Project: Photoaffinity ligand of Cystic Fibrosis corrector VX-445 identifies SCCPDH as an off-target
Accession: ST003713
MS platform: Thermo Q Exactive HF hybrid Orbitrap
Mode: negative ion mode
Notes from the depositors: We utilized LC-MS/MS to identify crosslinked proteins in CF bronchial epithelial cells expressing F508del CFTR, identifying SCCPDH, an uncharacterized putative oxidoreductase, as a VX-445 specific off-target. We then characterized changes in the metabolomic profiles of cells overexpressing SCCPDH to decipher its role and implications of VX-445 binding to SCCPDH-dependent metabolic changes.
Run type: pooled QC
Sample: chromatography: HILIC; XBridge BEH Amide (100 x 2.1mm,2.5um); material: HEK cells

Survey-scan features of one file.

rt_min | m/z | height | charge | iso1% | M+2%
7.27 | 192.033 | 7.9e4 | - | - | -
7.27 | 374.094 | 7.8e4 | - | - | -
7.27 | 347.075 | 5.8e4 | - | - | -
7.27 | 393.066 | 2.9e4 | - | - | -
7.28 | 430.157 | 1.4e5 | 1 | 20 | -
7.28 | 146.965 | 7.8e4 | - | - | -
7.28 | 171.077 | 3.2e4 | - | - | -
7.29 | 96.970 | 1.7e5 | - | - | -
7.29 | 231.098 | 1.7e5 | 1 | 11 | -
7.29 | 252.025 | 1.0e5 | - | - | -
7.29 | 215.103 | 6.4e4 | - | - | -
7.29 | 118.056 | 5.4e4 | - | - | -
7.29 | 403.021 | 4.0e4 | - | - | -
7.30 | 176.009 | 8.7e4 | - | - | -
7.30 | 84.009 | 3.1e4 | - | - | -
7.30 | 418.997 | 2.9e4 | - | - | -
7.30 | 159.077 | 4.6e4 | - | - | -
7.30 | 383.015 | 3.4e4 | - | - | -
7.31 | 203.028 | 2.1e5 | - | - | -
7.31 | 327.005 | 1.0e5 | - | - | -
7.31 | 260.095 | 8.6e4 | - | - | -
7.31 | 291.029 | 5.6e4 | - | - | -
7.31 | 144.991 | 5.1e4 | - | - | -
7.31 | 116.928 | 4.7e4 | - | - | -
7.31 | 431.016 | 3.3e4 | - | - | -
7.31 | 551.128 | 3.2e4 | - | - | -
7.31 | 468.199 | 3.1e4 | - | - | -
7.32 | 96.970 | 1.8e5 | - | - | -
7.32 | 327.079 | 9.2e4 | - | - | -
7.32 | 230.043 | 7.8e4 | - | - | -
7.32 | 259.979 | 7.1e4 | - | - | -
7.32 | 478.074 | 5.5e4 | - | - | -
7.32 | 235.004 | 5.0e4 | - | - | -
7.32 | 329.003 | 4.2e4 | - | - | -
7.32 | 176.997 | 4.2e4 | - | - | -
7.32 | 334.998 | 4.1e4 | - | - | -
7.32 | 371.015 | 3.1e4 | - | - | -
7.32 | 72.993 | 2.9e4 | - | - | -
7.32 | 378.037 | 9.9e4 | 1 | 23 | -
7.32 | 237.109 | 8.6e4 | - | - | -
7.32 | 245.095 | 7.9e4 | - | - | -
7.32 | 72.009 | 6.1e4 | - | - | -
7.32 | 304.985 | 5.2e4 | - | - | -
7.32 | 243.924 | 5.2e4 | - | - | -
7.32 | 455.015 | 3.3e4 | - | - | -
7.32 | 387.026 | 2.9e4 | - | - | -
7.33 | 410.087 | 1.3e5 | - | - | -
7.33 | 238.010 | 9.1e4 | 1 | 17 | -
7.33 | 290.021 | 6.9e4 | - | - | -
7.33 | 400.131 | 6.8e4 | - | - | -
7.33 | 207.947 | 6.6e4 | - | - | -
7.33 | 119.047 | 5.4e4 | - | - | -
7.33 | 291.007 | 5.3e4 | - | - | -
7.33 | 468.119 | 4.4e4 | - | - | -
7.33 | 215.949 | 3.9e4 | - | - | -
7.33 | 117.734 | 3.7e4 | - | - | -
7.33 | 412.087 | 3.4e4 | - | - | -
7.33 | 118.368 | 3.3e4 | - | - | -
7.33 | 245.921 | 3.2e4 | - | - | -
7.33 | 305.023 | 3.1e4 | - | - | -
7.33 | 333.018 | 2.9e4 | - | - | -
7.33 | 463.022 | 2.9e4 | - | - | -
7.33 | 78.959 | 2.3e5 | - | - | -
7.33 | 304.079 | 8.3e4 | - | - | -
7.33 | 349.013 | 4.0e4 | - | - | -
7.33 | 332.032 | 3.4e4 | - | - | -
7.34 | 173.093 | 2.2e5 | 1 | 8 | -
7.34 | 202.997 | 1.1e5 | - | - | -
7.34 | 92.996 | 1.0e5 | - | - | -
7.34 | 337.035 | 8.0e4 | - | - | -
7.34 | 134.017 | 6.7e4 | - | - | -
7.34 | 373.011 | 5.5e4 | - | - | -
7.34 | 256.985 | 5.2e4 | - | - | -
7.34 | 209.004 | 5.0e4 | - | - | -
7.34 | 317.007 | 4.8e4 | - | - | -
7.34 | 267.010 | 4.6e4 | - | - | -
7.34 | 391.002 | 3.5e4 | - | - | -
7.34 | 275.065 | 3.2e4 | - | - | -
7.34 | 178.006 | 3.1e4 | - | - | -
7.34 | 96.970 | 1.8e5 | - | - | -
7.34 | 115.003 | 9.3e4 | - | - | -
7.34 | 216.028 | 5.3e4 | - | - | -
7.34 | 241.010 | 5.0e4 | - | - | -
7.34 | 355.020 | 4.4e4 | - | - | -
7.34 | 130.992 | 4.0e4 | - | - | -
7.34 | 319.002 | 3.9e4 | - | - | -
7.34 | 433.012 | 3.0e4 | - | - | -
7.35 | 381.019 | 3.6e4 | - | - | -
7.35 | 301.012 | 3.2e4 | - | - | -
7.35 | 379.050 | 2.8e4 | - | - | -
7.36 | 177.033 | 7.0e4 | - | - | -
7.36 | 203.103 | 5.0e4 | - | - | -
7.36 | 339.008 | 3.3e4 | - | - | -
7.36 | 149.045 | 3.2e4 | - | - | -
7.36 | 469.030 | 2.9e4 | - | - | -
7.37 | 903.968 | 8.5e4 | 2 | 55 | -
7.37 | 273.017 | 4.0e4 | - | - | -
7.37 | 128.996 | 3.4e4 | - | - | -
7.37 | 401.006 | 3.4e4 | - | - | -
7.37 | 358.995 | 3.2e4 | - | - | -
7.37 | 358.136 | 2.4e5 | 1 | 15 | -
7.37 | 405.018 | 4.2e4 | - | - | -
7.37 | 226.994 | 4.0e4 | - | - | -
7.37 | 389.006 | 3.8e4 | - | - | -
7.38 | 302.073 | 1.3e5 | - | - | -
7.38 | 259.001 | 5.3e4 | - | - | -
7.38 | 142.050 | 4.5e4 | - | - | -
7.38 | 903.466 | 8.6e4 | - | - | -
7.38 | 239.077 | 7.4e4 | - | - | -
7.38 | 194.988 | 3.1e4 | - | - | -
7.38 | 116.071 | 3.0e4 | - | - | -
7.39 | 186.038 | 1.7e5 | - | - | -
7.39 | 277.051 | 7.7e4 | - | - | -
7.39 | 323.014 | 4.8e4 | - | - | -
7.40 | 308.998 | 4.2e4 | - | - | -
7.40 | 147.029 | 3.3e4 | - | - | -
7.40 | 216.087 | 4.4e4 | - | - | -
7.41 | 106.040 | 5.0e4 | - | - | -
7.41 | 188.981 | 3.8e4 | - | - | -
7.41 | 229.937 | 3.0e4 | - | - | -
7.42 | 243.099 | 1.8e5 | 1 | 12 | -
7.42 | 232.931 | 5.5e4 | - | - | -
7.42 | 217.975 | 4.6e4 | - | - | -
7.42 | 390.871 | 3.5e4 | - | - | -
7.42 | 127.001 | 3.1e4 | - | - | -
7.43 | 187.941 | 1.4e5 | - | - | -
7.43 | 260.958 | 9.6e4 | 1 | 13 | -
7.43 | 112.040 | 9.3e4 | - | - | -
7.43 | 190.018 | 9.3e4 | - | - | -
7.43 | 217.013 | 3.4e4 | - | - | -
7.44 | 219.955 | 7.1e4 | - | - | -
7.44 | 185.006 | 5.2e4 | - | - | -
7.44 | 138.984 | 1.8e5 | - | - | -
7.44 | 191.019 | 7.5e4 | - | - | -
7.44 | 374.094 | 3.9e4 | - | - | -
7.44 | 252.995 | 3.2e4 | - | - | -
7.45 | 347.075 | 4.0e4 | - | - | -
7.45 | 364.026 | 3.5e4 | - | - | -
7.46 | 299.016 | 3.5e4 | - | - | -
7.46 | 220.988 | 3.4e4 | - | - | -
7.46 | 285.001 | 4.2e4 | - | - | -
7.47 | 240.051 | 1.1e5 | 1 | 14 | -
7.47 | 321.050 | 7.8e4 | - | - | -
7.47 | 410.032 | 6.5e4 | - | - | -
7.47 | 110.024 | 5.4e4 | - | - | -
7.47 | 153.000 | 3.1e4 | - | - | -
7.47 | 357.104 | 2.9e4 | - | - | -
7.49 | 462.004 | 3.0e4 | - | - | -
7.50 | 663.116 | 3.2e4 | - | - | -
7.52 | 440.022 | 3.5e4 | - | - | -
7.53 | 194.012 | 3.9e4 | - | - | -
7.54 | 290.088 | 4.9e4 | 1 | 13 | -
7.57 | 211.001 | 4.4e4 | - | - | -
7.60 | 229.083 | 3.4e4 | - | - | -
7.63 | 162.838 | 4.6e4 | - | - | -
7.64 | 132.867 | 2.3e5 | - | - | -
7.65 | 160.841 | 4.7e4 | - | - | -
7.67 | 146.965 | 5.4e4 | - | - | -
7.69 | 132.867 | 2.3e5 | - | - | -
7.70 | 387.115 | 1.6e5 | 1 | 14 | -
7.71 | 341.109 | 4.5e4 | - | - | -
7.71 | 128.034 | 1.1e5 | - | - | -
7.71 | 377.086 | 6.5e4 | 1 | 15 | 34
7.72 | 135.029 | 1.3e5 | - | - | -
7.72 | 404.105 | 7.9e4 | 1 | 15 | -
7.72 | 244.986 | 3.6e4 | - | - | -
7.72 | 213.049 | 1.2e5 | 1 | 8 | -
7.72 | 230.039 | 4.6e4 | - | - | -
7.72 | 203.020 | 3.0e4 | - | - | -
7.72 | 381.100 | 2.9e4 | - | - | -
7.73 | 487.178 | 1.3e5 | 1 | 20 | -
7.73 | 391.056 | 2.9e4 | - | - | -
7.74 | 313.113 | 1.7e5 | 1 | 11 | -
7.74 | 135.029 | 1.7e5 | - | - | -
7.74 | 331.995 | 4.9e4 | - | - | -
7.74 | 265.021 | 4.7e4 | - | - | -
7.74 | 291.131 | 5.9e4 | - | - | -
7.74 | 491.120 | 3.9e4 | - | - | -
7.75 | 336.079 | 7.0e4 | - | - | -
7.75 | 164.038 | 3.5e4 | - | - | -
7.75 | 243.039 | 3.1e4 | - | - | -
7.75 | 514.085 | 3.0e4 | - | - | -
7.75 | 109.040 | 5.6e4 | - | - | -
7.76 | 314.097 | 1.9e5 | 1 | 12 | -
7.76 | 488.162 | 1.3e5 | 1 | 21 | -
7.76 | 201.088 | 3.1e4 | - | - | -
7.77 | 346.034 | 1.1e5 | - | - | -
7.78 | 101.072 | 3.3e4 | - | - | -
7.79 | 132.867 | 1.7e5 | - | - | -
7.79 | 129.038 | 1.4e5 | - | - | -
7.79 | 115.003 | 5.8e4 | - | - | -
7.79 | 359.045 | 5.1e4 | - | - | -
7.79 | 153.000 | 3.7e4 | - | - | -
7.79 | 381.019 | 3.2e4 | - | - | -
7.79 | 515.070 | 2.8e4 | - | - | -
7.80 | 106.041 | 8.0e4 | - | - | -
7.80 | 145.610 | 5.9e4 | - | - | -
7.80 | 146.482 | 5.8e4 | - | - | -
7.80 | 484.116 | 5.5e4 | - | - | -
7.80 | 452.171 | 5.4e4 | - | - | -
7.80 | 435.040 | 4.9e4 | - | - | -
7.80 | 240.051 | 3.2e4 | - | - | -
7.80 | 463.022 | 3.0e4 | - | - | -
7.80 | 244.023 | 1.1e5 | - | - | -
7.80 | 321.066 | 7.7e4 | - | - | -
7.80 | 94.995 | 6.4e4 | - | - | -
7.80 | 506.098 | 3.8e4 | - | - | -
7.80 | 134.017 | 3.7e4 | - | - | -
7.81 | 170.990 | 1.1e5 | - | - | -
7.81 | 420.199 | 7.2e4 | 1 | 24 | -
7.81 | 285.000 | 4.2e4 | - | - | -
7.81 | 220.988 | 3.9e4 | - | - | -
7.81 | 274.996 | 3.2e4 | - | - | -
7.81 | 297.942 | 3.2e4 | - | - | -
7.81 | 331.055 | 2.8e4 | - | - | -
7.81 | 191.019 | 2.2e5 | 1 | 9 | -
7.81 | 118.050 | 1.2e5 | - | - | -
7.81 | 168.027 | 7.8e4 | - | - | -
7.81 | 202.997 | 7.7e4 | - | - | -
7.81 | 185.006 | 5.5e4 | - | - | -
7.81 | 235.003 | 5.1e4 | - | - | -
7.81 | 399.009 | 4.8e4 | - | - | -
7.81 | 267.010 | 4.6e4 | - | - | -
7.81 | 188.981 | 4.5e4 | - | - | -
7.81 | 431.015 | 3.8e4 | - | - | -
7.81 | 101.024 | 3.5e4 | - | - | -
7.81 | 334.997 | 3.3e4 | - | - | -
7.81 | 123.901 | 3.0e4 | - | - | -
7.81 | 299.016 | 3.0e4 | - | - | -
7.81 | 324.993 | 2.8e4 | - | - | -
7.82 | 293.099 | 1.5e5 | - | - | -
7.82 | 316.044 | 7.8e4 | - | - | -
7.82 | 331.046 | 5.9e4 | - | - | -
7.82 | 252.994 | 4.2e4 | - | - | -
7.83 | 302.052 | 1.6e5 | 1 | 14 | -
7.83 | 286.974 | 1.4e5 | - | - | -
7.83 | 369.000 | 1.3e5 | 1 | 20 | 23
7.83 | 266.005 | 1.2e5 | - | - | -
7.83 | 538.036 | 5.5e4 | - | - | -
7.83 | 466.977 | 4.1e4 | - | - | -
7.83 | 94.005 | 2.9e4 | - | - | -
7.83 | 147.042 | 9.2e4 | - | - | -
7.83 | 74.025 | 7.1e4 | - | - | -
7.83 | 214.033 | 5.5e4 | - | - | -
7.83 | 516.054 | 4.8e4 | - | - | -
7.83 | 317.006 | 4.8e4 | - | - | -
7.83 | 338.026 | 4.3e4 | - | - | -
7.84 | 129.019 | 5.1e4 | - | - | -
7.84 | 346.010 | 3.8e4 | - | - | -
7.84 | 245.971 | 7.0e4 | - | - | -
7.84 | 343.995 | 3.9e4 | - | - | -
7.84 | 444.995 | 3.2e4 | - | - | -
7.84 | 211.006 | 2.8e4 | - | - | -
7.85 | 152.996 | 5.1e4 | - | - | -
7.85 | 367.003 | 3.7e4 | - | - | -
7.86 | 171.006 | 3.4e4 | - | - | -
7.86 | 414.078 | 9.1e4 | - | - | -
7.86 | 146.016 | 3.4e4 | - | - | -
7.87 | 436.060 | 3.4e4 | - | - | -
7.87 | 187.941 | 5.7e4 | - | - | -
7.88 | 491.093 | 4.4e4 | - | - | -
7.89 | 235.942 | 3.0e4 | - | - | -
7.90 | 231.023 | 3.1e4 | - | - | -
7.91 | 243.027 | 3.1e4 | - | - | -
7.92 | 963.487 | 3.1e4 | 2 | 113 | -
7.93 | 403.149 | 7.6e4 | 1 | 14 | -
7.95 | 217.083 | 4.7e4 | - | - | -
7.95 | 354.072 | 4.1e4 | - | - | -
7.96 | 370.088 | 4.9e4 | 1 | 15 | -
7.97 | 95.025 | 3.2e4 | - | - | -
7.99 | 88.040 | 2.8e4 | - | - | -
8.00 | 195.008 | 1.0e5 | - | - | -
8.03 | 359.169 | 3.0e4 | - | - | -
8.03 | 96.969 | 1.5e5 | - | - | -
8.04 | 162.838 | 3.6e4 | - | - | -
8.05 | 132.867 | 2.2e5 | - | - | -
8.06 | 96.970 | 1.5e5 | - | - | -
8.09 | 383.114 | 7.1e4 | 1 | 15 | -
8.10 | 131.082 | 1.3e5 | - | - | -
8.10 | 174.088 | 1.1e5 | - | - | -
8.12 | 203.067 | 3.7e4 | - | - | -
8.13 | 160.841 | 3.7e4 | - | - | -
8.13 | 121.040 | 3.0e4 | - | - | -
8.13 | 146.965 | 5.6e4 | - | - | -
8.18 | 238.994 | 5.0e4 | - | - | -
8.18 | 282.036 | 3.7e4 | - | - | -
8.19 | 343.020 | 9.0e4 | - | - | -
8.19 | 386.062 | 6.6e4 | - | - | -
8.20 | 215.051 | 7.5e4 | - | - | -
8.20 | 543.115 | 3.4e4 | - | - | -
8.21 | 500.073 | 5.2e4 | - | - | -
8.21 | 686.143 | 4.4e4 | 1 | 31 | -
8.23 | 106.040 | 1.1e5 | - | - | -
8.25 | 920.246 | 4.2e4 | 1 | 69 | -
8.25 | 417.000 | 3.6e4 | - | - | -
8.25 | 406.002 | 2.9e4 | - | - | -
8.26 | 449.006 | 3.7e4 | - | - | -
8.27 | 168.981 | 5.2e4 | - | - | -
8.27 | 474.059 | 3.8e4 | - | - | -
8.27 | 254.078 | 3.6e4 | - | - | -
8.28 | 635.143 | 1.6e5 | 1 | 30 | -
8.28 | 447.005 | 8.0e4 | - | - | -
8.28 | 307.403 | 5.6e4 | - | - | -
8.28 | 235.003 | 5.6e4 | - | - | -
8.28 | 304.758 | 5.6e4 | - | - | -
8.28 | 480.086 | 5.3e4 | - | - | -
8.29 | 231.931 | 2.2e5 | - | - | -
8.29 | 317.006 | 5.7e4 | - | - | -
8.29 | 185.006 | 5.0e4 | - | - | -
8.29 | 303.352 | 3.8e4 | - | - | -
8.29 | 228.996 | 3.5e4 | - | - | -
8.29 | 188.981 | 3.1e4 | - | - | -
8.29 | 479.094 | 1.8e5 | - | - | -
8.29 | 76.520 | 1.4e5 | - | - | -
8.29 | 288.066 | 6.8e4 | - | - | -
8.29 | 381.019 | 5.1e4 | - | - | -
8.29 | 431.016 | 3.8e4 | - | - | -
8.29 | 377.007 | 3.0e4 | - | - | -
8.30 | 359.996 | 1.2e5 | - | - | -
8.30 | 118.050 | 6.7e4 | - | - | -
8.30 | 141.019 | 3.5e4 | - | - | -
8.30 | 390.029 | 3.5e4 | - | - | -
8.30 | 165.040 | 3.2e4 | - | - | -
8.30 | 117.018 | 3.1e4 | - | - | -
8.30 | 344.032 | 3.0e4 | - | - | -
8.30 | 404.054 | 1.5e5 | - | - | -
8.30 | 476.074 | 8.5e4 | - | - | -
8.30 | 667.081 | 8.4e4 | - | - | -
8.30 | 76.522 | 7.1e4 | - | - | -
8.30 | 90.010 | 6.7e4 | - | - | -
8.30 | 187.941 | 6.5e4 | - | - | -
8.30 | 700.157 | 6.5e4 | - | - | -
8.30 | 367.003 | 5.7e4 | - | - | -
8.30 | 252.994 | 5.5e4 | - | - | -
8.30 | 181.060 | 5.3e4 | - | - | -
8.30 | 334.997 | 4.9e4 | - | - | -
8.30 | 220.988 | 4.7e4 | - | - | -
8.30 | 146.987 | 3.7e4 | - | - | -
8.30 | 333.000 | 3.3e4 | - | - | -
8.30 | 354.993 | 3.0e4 | - | - | -
8.30 | 411.009 | 2.9e4 | - | - | -
8.30 | 359.017 | 2.9e4 | - | - | -
8.31 | 351.070 | 1.9e5 | - | - | -
8.31 | 167.997 | 1.1e5 | - | - | -
8.31 | 153.000 | 7.6e4 | - | - | -
8.31 | 166.974 | 6.5e4 | - | - | -
8.31 | 302.991 | 4.1e4 | - | - | -
8.31 | 211.006 | 4.1e4 | - | - | -
8.31 | 134.017 | 3.9e4 | - | - | -
8.31 | 283.002 | 3.9e4 | - | - | -
8.31 | 131.045 | 3.5e4 | - | - | -
8.31 | 93.009 | 3.2e4 | - | - | -
8.31 | 390.870 | 3.0e4 | - | - | -
8.31 | 337.029 | 2.8e4 | - | - | -
8.31 | 87.009 | 1.1e5 | - | - | -
8.31 | 689.063 | 4.2e4 | - | - | -
8.31 | 310.999 | 4.0e4 | - | - | -
8.31 | 120.993 | 3.7e4 | - | - | -
8.31 | 413.025 | 3.6e4 | - | - | -
8.31 | 299.016 | 3.6e4 | - | - | -
8.31 | 201.001 | 3.2e4 | - | - | -
8.31 | 427.004 | 3.0e4 | - | - | -
8.31 | 426.036 | 2.9e4 | - | - | -
8.31 | 463.022 | 2.9e4 | - | - | -
8.31 | 361.012 | 2.9e4 | - | - | -
8.32 | 302.052 | 2.3e5 | - | - | -
8.32 | 572.258 | 9.0e4 | 1 | 27 | -
8.32 | 652.212 | 4.4e4 | - | - | -
8.32 | 360.997 | 3.9e4 | - | - | -
8.32 | 423.008 | 3.3e4 | - | - | -
8.32 | 384.994 | 3.2e4 | - | - | -
8.32 | 168.990 | 1.3e5 | - | - | -
8.32 | 175.072 | 9.8e4 | - | - | -
8.32 | 249.055 | 8.7e4 | - | - | -
8.32 | 110.984 | 7.3e4 | - | - | -
8.32 | 374.114 | 7.1e4 | - | - | -
8.32 | 242.052 | 6.5e4 | - | - | -
8.32 | 285.001 | 6.2e4 | - | - | -
8.32 | 399.010 | 5.9e4 | - | - | -
8.32 | 173.010 | 5.8e4 | - | - | -
8.32 | 437.023 | 4.1e4 | - | - | -
8.32 | 159.077 | 3.0e4 | - | - | -
8.33 | 277.033 | 1.4e5 | - | - | -
8.33 | 321.066 | 1.0e5 | - | - | -
8.33 | 291.049 | 7.4e4 | - | - | -
8.33 | 675.122 | 7.3e4 | - | - | -
8.33 | 349.012 | 5.1e4 | - | - | -
8.33 | 273.979 | 5.0e4 | - | - | -
8.33 | 145.061 | 4.6e4 | - | - | -
8.33 | 240.051 | 3.5e4 | - | - | -
8.33 | 192.023 | 3.2e4 | - | - | -
8.33 | 396.046 | 3.1e4 | - | - | -
8.33 | 419.016 | 2.9e4 | - | - | -
8.33 | 217.029 | 1.7e5 | - | - | -
8.33 | 102.056 | 1.3e5 | - | - | -
8.33 | 135.029 | 8.1e4 | - | - | -
8.33 | 125.024 | 6.5e4 | - | - | -
8.33 | 115.003 | 5.7e4 | - | - | -
8.33 | 267.010 | 5.4e4 | - | - | -
8.33 | 86.515 | 3.5e4 | - | - | -
